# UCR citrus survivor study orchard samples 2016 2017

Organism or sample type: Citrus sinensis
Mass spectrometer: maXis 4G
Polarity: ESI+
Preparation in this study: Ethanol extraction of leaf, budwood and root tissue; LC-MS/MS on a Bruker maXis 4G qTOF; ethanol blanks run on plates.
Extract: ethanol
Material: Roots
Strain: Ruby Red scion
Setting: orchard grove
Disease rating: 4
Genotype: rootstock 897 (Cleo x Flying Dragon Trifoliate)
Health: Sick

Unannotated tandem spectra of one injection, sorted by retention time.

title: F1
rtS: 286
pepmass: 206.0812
MZ: [109.1029, 118.0666, 139.9892, 143.9977, 162.1138, 166.0972, 170.0230, 180.0494, 191.0603, 206.0833]
rel_int: [228, 112, 116, 139, 147, 151, 124, 128, 999, 639]

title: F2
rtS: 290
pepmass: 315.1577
MZ: [135.0041, 147.0427, 149.0609, 150.0615, 175.0402, 237.0841, 253.0648, 282.0946, 297.1557, 298.1522]
rel_int: [108, 94, 999, 100, 448, 102, 119, 407, 221, 125]

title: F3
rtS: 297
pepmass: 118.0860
MZ: [85.9462, 94.0110, 95.0337, 118.0881]
rel_int: [86, 132, 62, 999]

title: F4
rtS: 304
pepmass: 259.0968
MZ: [143.0857, 169.0670, 199.0754, 203.0324, 213.0541, 229.0548, 241.0078, 243.0643, 244.0785, 259.0938]
rel_int: [92, 85, 85, 164, 156, 164, 89, 92, 146, 999]

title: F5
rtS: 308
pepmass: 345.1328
MZ: [163.0870, 231.0342, 243.0637, 273.0753, 285.1120, 288.0525, 327.1181, 343.0194, 343.1360, 345.1314]
rel_int: [88, 240, 97, 244, 399, 85, 216, 161, 468, 999]

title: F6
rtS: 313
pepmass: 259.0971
MZ: [144.0741, 157.0647, 192.9570, 205.0793, 227.0693, 228.0813, 229.0535, 241.1828, 257.1619, 259.0940]
rel_int: [86, 92, 119, 95, 177, 119, 254, 95, 122, 999]

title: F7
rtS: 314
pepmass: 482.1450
MZ: [201.0379, 244.0608, 245.0620, 272.0571, 273.0573, 274.0623, 464.1376, 465.1364, 482.1449]
rel_int: [49, 396, 63, 754, 93, 68, 140, 40, 999]

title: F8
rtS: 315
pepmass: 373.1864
MZ: [101.0613, 111.0450, 112.0411, 169.0874, 187.0967, 188.1027, 227.1301, 245.1367, 349.0009, 373.1831]
rel_int: [70, 148, 50, 89, 799, 61, 44, 140, 49, 999]

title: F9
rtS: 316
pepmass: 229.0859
MZ: [119.9769, 173.0932, 175.0413, 176.0284, 186.9546, 192.0142, 213.0514, 214.0599, 216.0736, 229.0879]
rel_int: [118, 112, 287, 112, 121, 134, 137, 144, 121, 999]

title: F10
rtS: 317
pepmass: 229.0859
MZ: [113.0222, 145.0996, 159.0424, 163.9326, 175.0412, 185.0589, 186.9575, 213.0577, 214.0662, 229.0880]
rel_int: [80, 137, 178, 83, 118, 204, 150, 210, 95, 999]

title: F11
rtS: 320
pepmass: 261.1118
MZ: [121.0679, 135.0448, 162.9754, 177.0535, 178.0568, 205.0475, 206.0500, 243.1000, 259.0935, 261.1107]
rel_int: [145, 72, 80, 313, 80, 999, 203, 121, 74, 570]

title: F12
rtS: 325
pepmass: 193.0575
MZ: [128.9510, 155.0866, 170.0414, 170.1924, 171.0510, 179.0487, 181.0320, 185.0645, 191.0543, 193.0604]
rel_int: [99, 139, 999, 108, 114, 709, 114, 133, 151, 604]

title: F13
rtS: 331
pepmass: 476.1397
MZ: [175.0387, 229.0856, 230.0896, 251.0676, 252.0745, 257.0651, 266.0706, 269.0779, 275.0710, 371.1039]
rel_int: [50, 607, 149, 999, 89, 61, 124, 277, 58, 144]

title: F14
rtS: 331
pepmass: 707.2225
MZ: [251.0678, 252.0661, 257.0657, 266.0700, 269.0782, 371.1052, 380.1048, 383.1441, 476.1383, 479.1426]
rel_int: [999, 120, 163, 140, 497, 485, 116, 156, 412, 149]

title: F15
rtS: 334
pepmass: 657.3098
MZ: [187.0992, 227.0893, 228.0915, 245.1367, 413.1310, 413.1819, 414.1831, 453.2126, 529.4802, 657.3095]
rel_int: [24, 67, 25, 90, 29, 160, 25, 71, 22, 999]

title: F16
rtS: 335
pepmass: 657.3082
MZ: [208.2200, 227.0930, 245.1337, 285.0338, 413.1796, 414.1829, 429.1055, 453.2111, 454.2152, 657.3090]
rel_int: [29, 41, 49, 22, 269, 22, 26, 94, 44, 999]

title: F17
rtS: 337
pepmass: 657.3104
MZ: [147.0381, 169.0862, 219.0997, 337.1014, 413.1802, 428.1451, 453.0929, 453.2199, 454.2124, 657.3110]
rel_int: [39, 81, 44, 42, 257, 34, 43, 64, 40, 999]

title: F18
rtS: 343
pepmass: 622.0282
MZ: [168.0349, 285.9555, 288.9262, 337.0991, 351.8434, 413.9571, 457.1024, 511.1366, 540.0134, 622.0274]
rel_int: [43, 43, 43, 44, 43, 46, 49, 43, 119, 999]

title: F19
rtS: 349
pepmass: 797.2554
MZ: [281.0783, 282.0839, 299.0926, 300.0907, 306.1513, 511.3374, 512.3458, 539.1651, 540.1687, 795.4982]
rel_int: [999, 168, 171, 57, 85, 901, 483, 262, 53, 69]

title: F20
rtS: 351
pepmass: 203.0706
MZ: [134.0387, 147.0407, 147.0832, 160.0414, 171.0626, 175.0379, 188.0788, 191.0719, 197.1096, 203.0736]
rel_int: [68, 113, 76, 107, 123, 294, 76, 142, 73, 999]

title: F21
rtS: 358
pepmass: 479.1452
MZ: [211.9368, 240.8560, 249.1774, 250.1873, 251.0671, 252.0802, 269.0806, 270.0865, 288.9570, 479.1507]
rel_int: [56, 56, 85, 74, 575, 69, 199, 82, 67, 999]

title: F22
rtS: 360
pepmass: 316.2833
MZ: [132.0367, 149.0597, 150.0644, 202.1023, 254.2482, 280.2676, 284.0810, 286.0705, 298.2711, 316.2817]
rel_int: [100, 999, 172, 106, 110, 103, 157, 219, 94, 889]

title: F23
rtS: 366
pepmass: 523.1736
MZ: [265.0839, 266.0869, 281.0786, 299.0889]
rel_int: [999, 145, 196, 53]

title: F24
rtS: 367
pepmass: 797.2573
MZ: [281.0793, 282.0823, 299.0895, 539.1670, 540.1697]
rel_int: [999, 149, 245, 300, 112]

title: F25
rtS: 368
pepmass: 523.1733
MZ: [265.0844, 266.0899, 281.0784, 282.0881, 299.0885]
rel_int: [999, 157, 165, 69, 61]

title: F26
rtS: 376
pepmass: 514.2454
MZ: [171.0808, 197.0966, 253.1259, 267.1007, 272.0924, 273.0957, 393.2105, 437.1994, 497.2216, 498.2306]
rel_int: [124, 95, 124, 318, 999, 278, 114, 115, 317, 99]

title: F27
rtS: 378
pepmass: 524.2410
MZ: [267.0988, 280.1319, 281.1336]
rel_int: [125, 999, 157]

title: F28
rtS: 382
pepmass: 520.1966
MZ: [175.0412, 184.0730, 189.0572, 241.0838, 243.1016, 257.1158, 281.1158, 503.1694, 518.3264, 520.2018]
rel_int: [461, 744, 999, 177, 186, 167, 373, 234, 230, 259]

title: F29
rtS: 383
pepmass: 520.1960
MZ: [131.0486, 175.0388, 184.0722, 189.0574, 215.0741, 243.1083, 281.1158, 459.3057, 469.1630, 520.1957]
rel_int: [313, 673, 999, 724, 394, 330, 317, 373, 493, 703]

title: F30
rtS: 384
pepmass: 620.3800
MZ: [369.2403, 411.2616, 412.2602, 471.2712, 472.2724, 505.2952, 543.3292, 561.3391, 562.3570, 565.3285]
rel_int: [146, 185, 122, 999, 347, 148, 423, 187, 126, 130]

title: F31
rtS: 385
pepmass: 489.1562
MZ: [175.0402, 187.0414, 189.0585, 191.0320, 203.0387, 203.0703, 204.0717, 231.1012, 245.0792, 246.0842]
rel_int: [172, 80, 72, 64, 123, 885, 144, 81, 999, 155]

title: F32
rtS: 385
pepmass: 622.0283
MZ: [215.1400, 245.9255, 269.9388, 284.0718, 310.9284, 471.2674, 472.2841, 501.3228, 543.3307, 622.0325]
rel_int: [71, 71, 80, 114, 80, 249, 137, 84, 74, 999]

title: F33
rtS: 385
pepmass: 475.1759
MZ: [175.0389, 187.0390, 199.1116, 203.0703, 204.0800, 231.0990, 233.0862, 245.0801, 246.0799, 299.6789]
rel_int: [603, 150, 161, 999, 77, 335, 68, 500, 105, 66]

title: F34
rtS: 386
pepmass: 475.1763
MZ: [147.0459, 175.0401, 176.0481, 187.0405, 203.0728, 229.0869, 231.0974, 245.0796, 246.0862, 401.1089]
rel_int: [185, 384, 185, 329, 999, 257, 496, 420, 243, 123]

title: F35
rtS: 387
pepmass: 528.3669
MZ: [169.0972, 173.1357, 179.1577, 183.1141, 242.1186, 288.0916, 433.3240, 469.3195, 526.1680, 528.3671]
rel_int: [77, 70, 69, 80, 111, 155, 111, 70, 73, 999]

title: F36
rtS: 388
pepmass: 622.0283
MZ: [243.8362, 243.9396, 269.9391, 272.0519, 331.9500, 420.1474, 539.9993, 541.0098, 620.2170, 622.0322]
rel_int: [40, 55, 46, 55, 57, 55, 104, 47, 46, 999]

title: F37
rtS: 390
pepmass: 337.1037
MZ: [115.0378, 170.1274, 208.1353, 218.0658, 229.0833, 292.9568, 298.0957, 317.1730, 331.2081, 337.1086]
rel_int: [47, 46, 53, 42, 39, 42, 40, 39, 39, 999]

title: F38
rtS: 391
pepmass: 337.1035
MZ: [195.1287, 206.9137, 223.0821, 233.1198, 254.1454, 268.8738, 306.1487, 310.0746, 310.1117, 337.1064]
rel_int: [36, 45, 36, 51, 56, 51, 54, 91, 70, 999]

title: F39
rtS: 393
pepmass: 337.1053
MZ: [84.9576, 132.9912, 175.9879, 177.0903, 181.9241, 296.0854, 308.0987, 311.0655, 331.8918, 337.1047]
rel_int: [48, 41, 61, 38, 55, 40, 43, 40, 55, 999]

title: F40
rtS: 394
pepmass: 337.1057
MZ: [99.9897, 134.0087, 204.9360, 234.1576, 246.0631, 269.0812, 291.9084, 303.2338, 310.0705, 337.1034]
rel_int: [75, 68, 79, 64, 56, 68, 58, 64, 168, 999]

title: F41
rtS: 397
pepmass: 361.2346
MZ: [161.1306, 175.0356, 195.0537, 240.1040, 241.1156, 259.1678, 313.1434, 314.1424, 339.1664, 361.2314]
rel_int: [291, 111, 206, 999, 219, 858, 506, 214, 129, 849]

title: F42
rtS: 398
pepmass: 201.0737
MZ: [134.9915, 145.0633, 151.0444, 159.0490, 169.0573, 176.0260, 176.9635, 178.0568, 187.0648, 192.0702]
rel_int: [105, 115, 115, 105, 220, 94, 108, 999, 296, 108]

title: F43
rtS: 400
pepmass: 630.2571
MZ: [229.0976, 282.1026, 291.1086, 395.1512, 395.6560, 396.1553, 404.1543, 508.2035, 508.7063, 509.2043]
rel_int: [81, 270, 637, 999, 415, 79, 186, 622, 716, 186]

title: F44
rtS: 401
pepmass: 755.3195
MZ: [200.2034, 267.0617, 267.0984, 268.0958, 269.1080, 419.2418, 494.1768, 511.2013, 538.7729, 608.0110]
rel_int: [165, 181, 999, 133, 108, 117, 111, 171, 111, 114]

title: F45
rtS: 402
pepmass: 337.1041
MZ: [139.0137, 162.9854, 165.0202, 177.0200, 191.0715, 219.0649, 284.0934, 310.0689, 325.0963, 337.1042]
rel_int: [43, 43, 55, 65, 43, 636, 41, 41, 49, 999]

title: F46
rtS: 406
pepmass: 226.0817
MZ: [131.0416, 141.0901, 175.0381, 179.0047, 188.0656, 193.0323, 203.0665, 212.0712, 214.0567, 222.0826]
rel_int: [313, 243, 643, 269, 269, 278, 999, 400, 599, 304]

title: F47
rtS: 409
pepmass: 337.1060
MZ: [335.1276, 335.1685, 337.1049]
rel_int: [478, 38, 999]

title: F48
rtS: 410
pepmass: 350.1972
MZ: [148.1119, 149.1098, 206.1188, 229.0851, 234.1114, 266.1372, 290.1732, 318.1693, 343.0404, 350.1987]
rel_int: [999, 90, 277, 70, 225, 633, 142, 360, 72, 115]

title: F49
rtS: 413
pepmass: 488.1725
MZ: [189.0541, 229.0363, 243.1004, 244.0593, 272.0560, 273.0616, 470.1631, 471.1797, 472.1832, 488.1712]
rel_int: [96, 45, 42, 452, 596, 93, 54, 257, 118, 999]

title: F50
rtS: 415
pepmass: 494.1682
MZ: [93.0658, 131.0774, 251.0675, 252.0677, 264.0935, 265.0832, 266.0979, 454.9787, 492.1785, 494.1664]
rel_int: [42, 56, 280, 81, 47, 957, 45, 51, 203, 999]

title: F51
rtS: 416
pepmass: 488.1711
MZ: [175.0366, 189.0545, 227.0690, 244.0620, 269.1146, 272.0550, 273.0580, 471.1784, 472.1824, 488.1715]
rel_int: [109, 408, 96, 704, 97, 815, 127, 518, 151, 999]

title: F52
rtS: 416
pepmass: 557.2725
MZ: [161.0618, 171.1212, 185.1371, 353.1769, 393.2152, 395.1888, 411.2175, 419.1978, 455.1958, 557.2794]
rel_int: [253, 147, 189, 271, 212, 236, 212, 195, 265, 999]

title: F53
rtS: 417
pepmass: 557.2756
MZ: [133.0995, 161.0591, 195.1178, 353.1780, 393.2078, 395.1877, 396.1984, 411.2212, 455.2050, 557.2720]
rel_int: [136, 170, 121, 160, 207, 217, 138, 130, 281, 999]

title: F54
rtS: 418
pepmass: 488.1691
MZ: [175.0411, 189.0561, 213.0531, 244.0615, 269.1200, 272.0553, 273.0605, 471.1763, 472.1844, 488.1725]
rel_int: [191, 688, 161, 544, 143, 656, 186, 999, 257, 820]

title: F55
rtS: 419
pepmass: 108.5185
MZ: [87.0050, 96.0085, 104.9980, 105.0192]
rel_int: [662, 999, 303, 382]

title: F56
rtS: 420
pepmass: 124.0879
MZ: [100.0230, 124.0875]
rel_int: [141, 999]

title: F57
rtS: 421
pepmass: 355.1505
MZ: [75.0252, 173.1356, 191.1474, 215.0336, 267.0389, 306.0793, 323.1004, 340.2407, 353.0939, 355.1497]
rel_int: [99, 86, 80, 123, 89, 86, 86, 86, 194, 999]

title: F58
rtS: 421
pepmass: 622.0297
MZ: [215.0345, 245.9365, 257.0793, 289.9454, 313.1396, 314.1450, 331.9588, 413.9774, 558.0165, 622.0255]
rel_int: [74, 58, 237, 42, 308, 76, 62, 42, 48, 999]

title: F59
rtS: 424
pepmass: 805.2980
MZ: [265.0845, 493.1616, 494.1658, 495.1657]
rel_int: [144, 999, 288, 55]

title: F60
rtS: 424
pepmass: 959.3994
MZ: [251.0702, 335.1276, 336.1315, 337.1049, 353.1337, 417.1209, 493.1598, 647.2593, 648.2587, 649.2798]
rel_int: [48, 999, 161, 54, 215, 49, 177, 364, 224, 76]

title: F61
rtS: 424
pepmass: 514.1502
MZ: [175.0377, 189.0540, 201.0415, 244.0618, 272.0540, 273.0653, 284.1617, 471.1796, 511.3419, 514.1500]
rel_int: [65, 186, 70, 172, 370, 334, 70, 157, 54, 999]

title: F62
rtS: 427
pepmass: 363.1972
MZ: [143.0145, 145.0102, 161.0302, 207.8634, 243.1721, 244.9331, 263.7219, 301.0210, 310.9104, 363.2003]
rel_int: [702, 143, 134, 143, 999, 143, 143, 173, 158, 495]

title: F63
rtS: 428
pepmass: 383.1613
MZ: [134.0603, 152.0719, 187.0764, 218.1166, 232.1123, 256.1296, 257.1370, 312.1767, 381.2774, 383.1570]
rel_int: [999, 267, 219, 500, 115, 170, 207, 91, 108, 833]

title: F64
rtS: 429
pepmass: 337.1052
MZ: [186.9185, 268.0933, 284.0891, 285.0654, 289.3074, 291.3231, 323.1082, 325.3779, 335.1158, 337.1046]
rel_int: [75, 118, 78, 88, 82, 78, 75, 88, 98, 999]

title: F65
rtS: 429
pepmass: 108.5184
MZ: [87.0029, 90.1226, 95.0111, 96.0049, 99.9461]
rel_int: [260, 839, 500, 999, 320]

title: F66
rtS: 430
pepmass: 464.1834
MZ: [214.0324, 222.0839, 222.1065, 263.2016, 265.0842, 266.0862, 303.0491, 385.1668, 410.8501, 464.1800]
rel_int: [75, 80, 83, 114, 999, 119, 80, 75, 72, 885]

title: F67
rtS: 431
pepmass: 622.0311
MZ: [145.9955, 236.9783, 288.0896, 289.9427, 306.6913, 342.1308, 367.1469, 477.9918, 540.0173, 622.0267]
rel_int: [54, 49, 51, 72, 49, 49, 63, 66, 121, 999]

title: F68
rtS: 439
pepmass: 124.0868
MZ: [99.9481, 124.0871]
rel_int: [110, 999]

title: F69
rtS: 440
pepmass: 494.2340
MZ: [175.0434, 208.1154, 213.0537, 224.1448, 266.1523, 422.1740, 436.1972, 476.2302, 477.2286, 494.2346]
rel_int: [61, 63, 340, 124, 121, 100, 72, 247, 79, 999]

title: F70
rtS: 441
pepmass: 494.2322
MZ: [184.0900, 213.0564, 234.1335, 260.1425, 265.0832, 266.1541, 339.2949, 355.1125, 476.2227, 494.2329]
rel_int: [114, 175, 114, 117, 158, 114, 158, 129, 432, 999]

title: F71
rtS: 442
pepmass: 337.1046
MZ: [135.1121, 159.9760, 177.0426, 219.0542, 286.1701, 310.0754, 310.1937, 314.1839, 315.1900, 337.1046]
rel_int: [82, 61, 176, 98, 65, 67, 75, 128, 137, 999]

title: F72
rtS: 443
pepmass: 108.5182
MZ: [87.0037, 96.0078, 97.5175, 98.5129, 105.0108]
rel_int: [260, 54, 82, 999, 51]

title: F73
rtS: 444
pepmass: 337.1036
MZ: [147.1234, 246.1168, 286.1628, 294.1651, 310.1510, 314.6782, 315.1986, 323.6917, 333.0797, 337.1043]
rel_int: [46, 47, 46, 44, 46, 107, 105, 60, 49, 999]

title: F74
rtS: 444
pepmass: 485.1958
MZ: [189.0559, 201.1614, 203.0684, 229.0842, 255.1011, 283.1259, 363.2694, 381.2753, 483.3421, 485.2009]
rel_int: [999, 219, 457, 165, 174, 207, 539, 512, 274, 664]

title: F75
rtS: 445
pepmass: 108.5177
MZ: [87.0006, 88.5132, 96.0106, 98.5124]
rel_int: [101, 129, 172, 999]

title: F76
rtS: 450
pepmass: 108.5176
MZ: [85.0009, 87.0037, 87.0470, 90.9036, 95.0140]
rel_int: [483, 999, 583, 333, 450]

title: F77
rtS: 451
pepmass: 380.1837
MZ: [163.0629, 224.1085, 226.0847, 241.0851, 255.2567, 256.1358, 312.1336, 340.1627, 368.1480, 380.1865]
rel_int: [107, 164, 412, 107, 107, 999, 122, 103, 107, 797]

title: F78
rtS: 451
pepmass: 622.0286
MZ: [244.0673, 267.9337, 272.0582, 313.1482, 471.3559, 475.9962, 544.8209, 558.0228, 620.3145, 622.0303]
rel_int: [47, 47, 72, 51, 40, 94, 62, 48, 43, 999]

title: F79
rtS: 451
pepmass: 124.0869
MZ: [113.9597, 124.0870]
rel_int: [144, 999]

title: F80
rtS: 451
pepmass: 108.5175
MZ: [87.0042, 95.9877, 96.0081, 99.9463]
rel_int: [999, 542, 942, 257]

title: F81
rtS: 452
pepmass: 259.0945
MZ: [85.0996, 139.0367, 149.1327, 174.9021, 191.0339, 201.0505, 202.0300, 228.0148, 229.0563, 248.0054]
rel_int: [456, 485, 300, 385, 328, 999, 314, 371, 328, 628]

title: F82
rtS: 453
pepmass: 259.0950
MZ: [180.0429, 201.0509, 202.0912, 206.0773, 213.9659, 224.9557, 229.0443, 236.9745, 241.9413, 259.0935]
rel_int: [104, 90, 93, 111, 115, 118, 337, 125, 93, 999]

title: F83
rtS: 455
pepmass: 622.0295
MZ: [169.9492, 243.9382, 245.9397, 290.9194, 395.1769, 475.9934, 536.7742, 540.0044, 551.3422, 622.0287]
rel_int: [49, 71, 114, 51, 80, 84, 68, 121, 88, 999]

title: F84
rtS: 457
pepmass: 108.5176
MZ: [87.0033, 96.0093, 97.5135, 98.5130, 108.5158]
rel_int: [252, 395, 141, 999, 130]

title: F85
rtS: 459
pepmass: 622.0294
MZ: [196.1088, 230.9254, 244.9262, 329.7223, 338.1129, 393.9762, 415.9769, 476.0014, 569.0034, 622.0258]
rel_int: [70, 61, 70, 75, 117, 68, 63, 88, 70, 999]

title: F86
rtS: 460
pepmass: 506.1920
MZ: [175.0368, 208.1089, 243.1089, 259.0983, 264.0982, 265.0836, 266.0856, 266.1508, 503.2750, 506.1938]
rel_int: [36, 35, 34, 67, 156, 792, 215, 56, 61, 999]

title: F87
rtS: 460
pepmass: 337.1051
MZ: [123.1093, 130.9937, 159.0222, 238.9103, 248.1512, 264.0637, 288.8483, 310.8639, 323.6896, 337.1026]
rel_int: [71, 74, 71, 71, 80, 111, 97, 74, 80, 999]

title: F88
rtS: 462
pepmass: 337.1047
MZ: [97.1002, 105.0318, 222.1186, 238.0261, 257.0830, 260.1007, 273.1587, 283.0871, 306.1788, 337.1027]
rel_int: [64, 56, 68, 50, 52, 60, 60, 56, 62, 999]

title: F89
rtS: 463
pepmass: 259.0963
MZ: [102.0215, 128.0619, 197.1390, 212.0658, 215.0732, 227.0723, 229.0493, 236.1410, 244.0786, 259.0942]
rel_int: [89, 89, 89, 118, 110, 227, 552, 142, 106, 999]

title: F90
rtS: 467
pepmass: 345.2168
MZ: [120.9673, 163.0781, 211.9416, 233.0908, 244.1771, 251.1099, 271.0857, 331.0095, 343.1432, 345.2195]
rel_int: [228, 125, 66, 375, 55, 46, 64, 46, 46, 999]

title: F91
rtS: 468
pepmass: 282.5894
MZ: [165.0675, 177.0549, 189.0537, 197.0929, 221.1344, 249.1351, 262.0735, 263.2716, 271.0827, 280.0852]
rel_int: [128, 119, 173, 94, 102, 139, 601, 102, 999, 974]

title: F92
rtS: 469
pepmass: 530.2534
MZ: [131.0519, 159.0430, 189.0553, 190.0586, 203.0701, 215.0750, 269.1250, 283.1374, 485.1954, 486.1997]
rel_int: [70, 100, 999, 113, 115, 94, 69, 219, 761, 243]

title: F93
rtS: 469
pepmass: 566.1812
MZ: [283.0452, 296.0872, 308.0508, 310.1100, 323.0739, 324.1234, 338.0994, 345.0658, 507.1826, 566.1807]
rel_int: [48, 33, 46, 75, 55, 142, 114, 57, 50, 999]

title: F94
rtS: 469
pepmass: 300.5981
MZ: [178.0443, 183.0830, 210.0662, 214.1497, 262.0753, 262.2797, 271.0736, 280.0861, 282.1183, 289.0910]
rel_int: [133, 204, 146, 213, 484, 178, 617, 693, 146, 999]

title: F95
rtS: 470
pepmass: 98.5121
MZ: [87.0054, 88.1200, 96.0105]
rel_int: [426, 413, 999]

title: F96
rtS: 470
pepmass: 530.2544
MZ: [159.0463, 189.0543, 190.0590, 203.0713, 204.0753, 255.1040, 283.1326, 485.1940, 486.1982, 528.1614]
rel_int: [116, 999, 207, 435, 120, 250, 335, 938, 262, 185]

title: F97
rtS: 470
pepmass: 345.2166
MZ: [120.9697, 229.0950, 233.0506, 233.0954, 234.0986, 279.0344, 302.1394, 315.7013, 322.1011, 345.2145]
rel_int: [240, 77, 86, 350, 89, 105, 120, 77, 89, 999]

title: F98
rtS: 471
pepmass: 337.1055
MZ: [98.9829, 179.9917, 258.8264, 273.1502, 277.1763, 283.0588, 292.1425, 324.2026, 329.9404, 337.1029]
rel_int: [367, 122, 108, 115, 90, 86, 165, 90, 108, 999]

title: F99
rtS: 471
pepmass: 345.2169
MZ: [120.9657, 163.0820, 219.0292, 233.0920, 251.1002, 254.0496, 298.9534, 329.3862, 335.0745, 345.2134]
rel_int: [309, 201, 97, 337, 94, 121, 97, 114, 94, 999]

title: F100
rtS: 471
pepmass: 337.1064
MZ: [98.9841, 107.0102, 108.0116, 117.0741, 139.0512, 153.2008, 169.9860, 243.0706, 295.0112, 337.1050]
rel_int: [127, 53, 51, 53, 55, 55, 62, 55, 51, 999]

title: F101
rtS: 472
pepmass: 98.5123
MZ: [80.9750, 87.0038, 90.9446, 97.0108]
rel_int: [606, 999, 575, 969]

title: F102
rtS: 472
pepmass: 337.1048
MZ: [98.9847, 111.0413, 119.0923, 158.0088, 170.1243, 233.9324, 264.1579, 282.1653, 316.1914, 337.1045]
rel_int: [204, 66, 72, 66, 64, 72, 66, 68, 66, 999]

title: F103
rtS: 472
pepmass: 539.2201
MZ: [234.1263, 244.0585, 245.0620, 250.1581, 272.0555, 273.0580, 274.0701, 498.4981, 521.2057, 539.2142]
rel_int: [62, 244, 56, 161, 999, 148, 77, 101, 130, 447]

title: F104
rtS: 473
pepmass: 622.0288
MZ: [236.0284, 290.9316, 338.1077, 413.9700, 444.0358, 455.1369, 540.0016, 568.7319, 619.3962, 622.0284]
rel_int: [48, 46, 41, 41, 41, 41, 110, 66, 58, 999]

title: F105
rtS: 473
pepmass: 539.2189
MZ: [184.0752, 244.0606, 250.1595, 272.0551, 273.0576, 274.0684, 521.2049, 522.2147, 523.2229, 539.2141]
rel_int: [175, 519, 230, 999, 171, 188, 180, 107, 144, 844]

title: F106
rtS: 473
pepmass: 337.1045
MZ: [85.0616, 118.9211, 173.0607, 201.1671, 214.0858, 235.0329, 291.8753, 298.2099, 310.0698, 337.1048]
rel_int: [75, 88, 75, 83, 99, 113, 91, 99, 97, 999]

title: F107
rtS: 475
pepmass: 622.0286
MZ: [219.0600, 311.9555, 351.9577, 393.9670, 413.9789, 477.9896, 519.0454, 540.0067, 619.0927, 622.0324]
rel_int: [51, 62, 55, 107, 49, 49, 52, 87, 78, 999]

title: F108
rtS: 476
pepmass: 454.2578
MZ: [121.0286, 159.0822, 173.0945, 180.0638, 203.0694, 233.0781, 292.1149, 451.1752, 452.1753, 454.2571]
rel_int: [572, 163, 146, 162, 99, 99, 130, 114, 160, 999]

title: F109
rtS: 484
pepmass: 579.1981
MZ: [251.0697, 267.0631, 268.0737, 269.0842, 314.1486, 319.0550, 334.1207, 335.1245, 336.1319, 579.1949]
rel_int: [121, 148, 148, 98, 108, 92, 204, 417, 119, 999]

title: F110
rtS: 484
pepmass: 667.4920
MZ: [81.0310, 125.0578, 243.1703, 261.1838, 345.2414, 346.2393, 347.2412, 349.1332]
rel_int: [215, 197, 425, 52, 999, 188, 44, 87]

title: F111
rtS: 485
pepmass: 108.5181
MZ: [87.0041, 95.0123, 96.0102, 105.0038, 105.1163]
rel_int: [937, 364, 999, 156, 177]

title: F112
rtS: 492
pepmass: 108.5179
MZ: [77.9975, 86.0071, 86.9999, 96.0094, 97.0278]
rel_int: [999, 579, 839, 559, 539]

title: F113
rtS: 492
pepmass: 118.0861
MZ: [76.9325, 118.0851]
rel_int: [100, 999]

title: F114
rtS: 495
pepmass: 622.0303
MZ: [282.1550, 321.0838, 321.1470, 322.1500, 323.1664, 338.1024, 340.1186, 540.0010, 619.4333, 622.0262]
rel_int: [46, 60, 999, 125, 49, 162, 107, 60, 118, 757]

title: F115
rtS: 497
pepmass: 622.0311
MZ: [125.9959, 252.1344, 287.9572, 321.1472, 322.1521, 338.1008, 451.9050, 558.0295, 619.4432, 622.0310]
rel_int: [44, 59, 41, 227, 106, 71, 49, 43, 68, 999]

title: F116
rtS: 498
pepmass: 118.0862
MZ: [94.9443, 118.0859]
rel_int: [41, 999]

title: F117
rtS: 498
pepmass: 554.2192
MZ: [307.0708, 310.1079, 311.1174, 313.1436, 327.1441, 338.1019, 527.9997, 536.2081, 537.9897, 554.2179]
rel_int: [49, 143, 33, 53, 29, 85, 31, 35, 30, 999]

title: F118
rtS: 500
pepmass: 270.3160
MZ: [85.0997, 136.0099, 201.8984, 236.0682, 241.0906, 245.7967, 247.0224, 254.2421, 258.9299, 270.3135]
rel_int: [70, 66, 46, 58, 52, 68, 54, 105, 56, 999]
